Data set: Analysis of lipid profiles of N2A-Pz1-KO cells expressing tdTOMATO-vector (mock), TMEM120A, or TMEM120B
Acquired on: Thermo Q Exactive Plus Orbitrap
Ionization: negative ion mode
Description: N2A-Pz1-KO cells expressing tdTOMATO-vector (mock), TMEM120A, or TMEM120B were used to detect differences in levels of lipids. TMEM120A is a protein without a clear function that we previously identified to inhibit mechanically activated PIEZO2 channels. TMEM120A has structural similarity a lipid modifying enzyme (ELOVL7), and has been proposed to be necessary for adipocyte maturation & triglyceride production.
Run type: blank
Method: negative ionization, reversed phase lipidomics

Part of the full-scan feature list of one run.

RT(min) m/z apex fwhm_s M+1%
23.18 241.9682 2.9e4 6 -
23.19 243.9728 2.5e4 8 -
23.21 217.0387 1.8e4 6 -
23.22 239.9700 6.0e4 33 -
23.25 246.9677 1.9e4 2 -
23.25 243.9726 1.8e4 5 -
23.32 294.9538 4.7e4 39 -
23.34 296.9502 4.4e4 44 -
23.34 243.9726 2.0e4 4 -
23.38 241.9683 3.1e4 22 -
23.41 231.9785 6.4e4 3 -
23.42 243.9729 2.1e4 7 -
23.42 246.9679 1.8e4 7 -
23.47 293.0285 1.9e4 21 -
23.48 212.9977 3.8e4 7 -
23.49 212.0013 1.8e4 18 -
23.53 231.9785 6.7e4 7 -
23.53 216.9770 3.1e4 24 -
23.53 243.9729 2.5e4 7 -
23.54 253.0127 3.9e4 27 -
23.61 212.9977 3.5e4 7 -
23.64 263.9937 6.8e4 66 -
23.65 243.9728 2.1e4 8 -
23.68 241.9683 3.3e4 8 -
23.69 216.9770 2.7e4 9 -
23.69 246.9678 2.2e4 5 -
23.72 212.0013 1.8e4 20 -
23.78 216.9769 2.9e4 2 -
23.80 246.9677 1.9e4 3 -
23.82 218.9990 6.5e4 23 -
23.82 252.0161 1.7e4 5 -
23.84 231.9785 5.9e4 9 -
23.88 209.0043 1.9e4 9 -
23.90 216.9770 2.4e4 3 -
23.91 241.9683 3.3e4 11 -
23.92 246.9679 2.1e4 5 -
23.92 216.9024 1.9e4 13 -
23.95 231.9785 6.6e4 6 -
